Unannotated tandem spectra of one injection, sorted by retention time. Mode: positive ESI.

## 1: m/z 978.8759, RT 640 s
peak_list <- data.frame(mass = c(961.8231, 943.8027, 705.5789, 681.5780, 679.5654, 677.5502, 657.5801, 655.5655, 653.5509, 651.5337, 631.5652, 629.5500, 627.5347, 605.5494, 603.5347, 601.5186, 339.2894, 271.2424),
  y = c(68, 9, 8, 7, 55, 9, 12, 100, 13, 9, 34, 29, 36, 14, 14, 13, 13, 6))

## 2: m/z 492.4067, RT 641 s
peak_list <- data.frame(mass = c(397.0663, 363.1678, 175.1103, 102.1287),
  y = c(4, 1, 3, 100))

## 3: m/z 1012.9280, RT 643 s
peak_list <- data.frame(mass = c(1012.9202, 681.5889, 603.5405, 102.1290, 88.1135, 74.0996),
  y = c(100, 1, 1, 15, 5, 1))

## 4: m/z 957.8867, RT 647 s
peak_list <- data.frame(mass = c(940.8354, 686.6151, 658.5842, 657.5799, 656.5668, 634.5767, 633.5724, 632.5642, 631.5648, 630.5522, 629.5477, 606.5477, 605.5430, 604.5372, 603.5322, 579.5272, 576.5064, 575.5038),
  y = c(45, 18, 100, 55, 10, 13, 17, 26, 11, 16, 10, 6, 8, 40, 23, 7, 16, 10))

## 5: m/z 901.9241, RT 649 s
peak_list <- data.frame(mass = c(885.7914, 884.7801, 631.5607, 630.5601, 629.5525, 628.5368, 627.5435, 619.5604, 605.5472, 604.5410, 603.5328, 602.5219, 601.5153, 579.5378, 578.5223, 577.5206, 576.5040, 339.2850),
  y = c(3, 12, 3, 4, 6, 8, 3, 4, 3, 23, 100, 33, 16, 3, 24, 16, 4, 4))

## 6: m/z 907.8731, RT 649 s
peak_list <- data.frame(mass = c(890.8187, 636.5864, 635.5869, 634.5773, 633.5714, 632.5678, 608.5604, 607.5568, 606.5501, 605.5435, 604.5393, 603.5336, 582.5455, 581.5406, 580.5315, 579.5259, 578.5223, 577.5150),
  y = c(9, 3, 3, 15, 15, 7, 79, 100, 92, 67, 33, 8, 2, 3, 13, 17, 10, 5))

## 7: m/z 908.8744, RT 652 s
peak_list <- data.frame(mass = c(891.8169, 635.5820, 634.5736, 633.5746, 621.5711, 620.5687, 609.5618, 608.5585, 607.5524, 606.5458, 605.5394, 604.5359, 593.5389, 582.5449, 581.5369, 580.5277, 579.5237, 578.5159),
  y = c(7, 11, 14, 8, 7, 6, 58, 100, 97, 75, 37, 15, 5, 6, 11, 15, 14, 6))

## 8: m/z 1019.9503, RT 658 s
peak_list <- data.frame(mass = c(1019.9430, 982.9052, 982.8713, 965.8583, 961.8354, 937.8265, 737.7003, 709.6154, 683.6010, 681.5743, 659.6122, 659.5869, 655.5759, 631.5736, 605.5436, 577.5247, 369.3506, 243.2129),
  y = c(100, 2, 2, 2, 2, 10, 3, 1, 3, 1, 2, 2, 3, 2, 2, 2, 37, 1))

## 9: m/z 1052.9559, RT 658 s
peak_list <- data.frame(mass = c(1052.9508, 1049.6060, 1001.7772, 661.6170, 659.5977, 88.1132),
  y = c(100, 1, 1, 1, 1, 11))

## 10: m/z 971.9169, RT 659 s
peak_list <- data.frame(mass = c(954.8568, 936.8440, 698.6130, 686.6150, 684.5990, 674.6140, 672.5993, 671.5952, 670.5846, 658.5811, 646.5829, 644.5671, 620.5660, 618.5500, 606.5513, 604.5370, 592.5349, 591.5313),
  y = c(71, 17, 16, 21, 28, 15, 100, 45, 18, 18, 19, 21, 22, 15, 15, 15, 24, 18))

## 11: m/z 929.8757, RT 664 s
peak_list <- data.frame(mass = c(912.8079, 894.7984, 659.5955, 656.5605, 647.6014, 632.5691, 631.5663, 630.5535, 629.5470, 628.5376, 606.5541, 605.5503, 604.5363, 603.5323, 602.5222, 578.5250, 577.5187, 339.2896),
  y = c(28, 6, 4, 5, 4, 5, 11, 100, 48, 8, 21, 14, 57, 35, 5, 10, 6, 5))

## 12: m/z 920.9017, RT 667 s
peak_list <- data.frame(mass = c(675.6290, 661.6130, 649.6134, 647.5972, 635.5972, 633.5814, 621.5806, 619.5656, 607.5662, 605.5505, 593.5499, 591.5347, 577.5197, 565.5193, 563.5043, 549.4869, 537.4875, 535.4719),
  y = c(19, 32, 18, 70, 10, 70, 100, 83, 16, 61, 30, 58, 27, 18, 20, 12, 17, 13))

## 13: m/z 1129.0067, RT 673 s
peak_list <- data.frame(mass = c(1129.0096, 1111.9773, 1068.8459, 883.7712, 857.7584, 855.7438, 837.7197, 829.7289, 605.5516, 603.5312, 601.5190, 577.5176, 575.5020, 573.4888, 551.5046, 549.4881, 547.4731, 339.2922),
  y = c(100, 2, 2, 1, 3, 16, 2, 12, 3, 16, 5, 16, 9, 10, 2, 4, 4, 1))

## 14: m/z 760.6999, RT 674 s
peak_list <- data.frame(mass = c(760.6890, 758.1396, 383.3616, 369.3513, 184.0729),
  y = c(22, 3, 8, 63, 100))

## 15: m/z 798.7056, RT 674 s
peak_list <- data.frame(mass = c(798.7081, 781.6935, 781.6641, 391.2927, 369.3502, 367.3282, 287.2647, 243.2113, 233.2234, 217.1936, 203.1750, 189.1618, 184.0738, 161.1308, 147.1136, 135.1212),
  y = c(64, 2, 4, 2, 100, 1, 2, 4, 2, 2, 2, 1, 2, 1, 2, 1))

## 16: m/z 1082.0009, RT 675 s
peak_list <- data.frame(mass = c(1067.9095, 1064.9274, 1064.8468, 1022.0133, 965.8368, 691.6560, 690.6530, 690.6306, 690.6096, 687.6196, 552.5214, 551.4917, 369.3575, 369.3368, 139.0531, 89.1167, 88.1144),
  y = c(22, 7, 30, 7, 21, 6, 33, 18, 18, 18, 27, 16, 33, 13, 5, 11, 100))

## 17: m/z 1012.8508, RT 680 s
peak_list <- data.frame(mass = c(1009.6844, 995.8977, 977.8880, 741.6738, 739.6585, 715.6564, 713.6407, 711.6263, 687.6255, 685.6110, 661.6115, 659.5958, 657.5803, 631.5646, 629.5480, 605.5480, 603.5320, 601.5171),
  y = c(7, 61, 11, 13, 12, 55, 100, 10, 71, 20, 10, 9, 9, 14, 59, 8, 56, 46))

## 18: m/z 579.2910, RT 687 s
peak_list <- data.frame(mass = c(579.2947, 301.1419),
  y = c(17, 100))

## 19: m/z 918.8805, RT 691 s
peak_list <- data.frame(mass = c(901.8548, 883.7761, 673.6531, 647.6289, 645.6163, 631.5626, 621.6157, 619.5889, 618.5585, 617.5510, 605.5576, 605.5326, 604.5392, 603.5369, 593.5894, 591.5341, 575.5032, 369.3497),
  y = c(15, 3, 2, 93, 33, 8, 15, 100, 2, 6, 3, 3, 2, 17, 9, 10, 16, 3))

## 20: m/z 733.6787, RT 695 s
peak_list <- data.frame(mass = c(733.6853, 621.5537, 607.5455, 593.5353, 592.5426, 525.4613, 457.4015, 445.4046, 431.3892, 369.3514, 367.3354, 365.3378, 301.2857, 287.2740, 273.2577, 259.2444, 185.0762, 184.0732),
  y = c(100, 1, 1, 1, 1, 1, 1, 5, 1, 13, 7, 1, 1, 1, 1, 1, 2, 15))

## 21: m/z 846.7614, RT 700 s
peak_list <- data.frame(mass = c(846.7546, 829.7447, 829.7097, 788.6226, 788.5820, 661.5950, 603.5527, 603.5291, 601.5218, 577.5185, 575.4993, 574.4904, 573.4899, 549.4892, 547.4722, 523.4778, 339.2956, 265.2574),
  y = c(100, 1, 2, 2, 1, 1, 2, 4, 2, 9, 36, 1, 5, 7, 26, 3, 1, 1))

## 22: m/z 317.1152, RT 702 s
peak_list <- data.frame(mass = c(317.1165, 256.9643, 193.1108, 89.1206, 88.1155, 59.0618),
  y = c(100, 1, 5, 2, 3, 6))

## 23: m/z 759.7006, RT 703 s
peak_list <- data.frame(mass = c(759.7021, 633.5569, 605.5276, 591.5397, 483.4034, 471.4163, 457.4084, 391.3617, 369.3512, 367.3373, 365.3188, 339.3051, 301.2895, 241.1942, 229.1935, 201.1630, 185.0720, 184.0727),
  y = c(100, 2, 2, 1, 1, 2, 2, 3, 11, 12, 1, 2, 2, 1, 3, 1, 2, 22))

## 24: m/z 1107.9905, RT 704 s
peak_list <- data.frame(mass = c(1107.9977, 1104.4294, 1091.0549, 1090.9735, 1072.9663, 1049.9342, 1047.9308, 1025.9382, 1022.9106, 1019.6768, 808.7255, 807.7254, 702.6419, 697.6294, 674.6168, 59.0631),
  y = c(100, 1, 1, 6, 1, 8, 11, 1, 32, 1, 1, 1, 1, 1, 1, 1))

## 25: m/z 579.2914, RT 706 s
peak_list <- data.frame(mass = c(579.2919, 301.1420),
  y = c(18, 100))

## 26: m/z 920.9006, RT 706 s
peak_list <- data.frame(mass = c(903.8676, 735.6178, 649.6804, 649.6429, 647.6303, 633.5791, 621.6150, 621.5450, 619.6034, 607.5626, 605.5507, 603.5334, 601.5294, 593.5286, 591.5364, 577.5089, 575.5040, 549.4840),
  y = c(12, 1, 2, 12, 100, 2, 61, 3, 4, 2, 3, 1, 2, 1, 2, 15, 2, 2))

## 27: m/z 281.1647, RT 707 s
peak_list <- data.frame(mass = c(281.1649, 239.1517, 207.0920, 206.0894, 205.0846, 151.0287, 150.0268, 149.0235, 123.0332, 122.0320, 121.0289, 93.0337),
  y = c(25, 2, 15, 8, 4, 100, 81, 55, 3, 3, 4, 2))

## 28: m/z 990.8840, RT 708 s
peak_list <- data.frame(mass = c(987.7834, 973.9198, 745.7030, 719.6893, 717.6740, 703.6606, 691.6580, 689.6436, 663.6287, 661.6120, 633.5792, 605.5494, 591.5340, 579.5322, 577.5175, 549.4894, 453.4320, 265.2527),
  y = c(5, 6, 3, 9, 85, 2, 100, 48, 11, 3, 2, 46, 2, 3, 88, 3, 2, 3))

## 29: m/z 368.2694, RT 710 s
peak_list <- data.frame(mass = c(368.2706, 351.2378, 285.1571, 267.1670, 224.1314, 199.1464, 102.1303, 102.0905, 90.1206, 89.1168, 88.1142, 60.0487),
  y = c(49, 2, 2, 3, 2, 1, 1, 2, 5, 40, 100, 2))

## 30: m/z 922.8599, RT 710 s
peak_list <- data.frame(mass = c(922.8579, 905.8115, 651.5978, 649.5878, 623.5759, 621.5598, 577.5198, 537.4810, 459.4194, 369.3503, 367.3347, 201.1632, 161.1326),
  y = c(85, 2, 1, 54, 100, 7, 1, 2, 2, 5, 3, 1, 1))

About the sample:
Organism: Homo sapiens
Sample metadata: dose: 200 µM oleate for 24 h; material: HuH-7_Lok liver cell line cells; genotype: non-targeting shRNA control; treatment: BSA-oleate; strain: HuH-7_Lok; medium: delipidated serum DMEM
Data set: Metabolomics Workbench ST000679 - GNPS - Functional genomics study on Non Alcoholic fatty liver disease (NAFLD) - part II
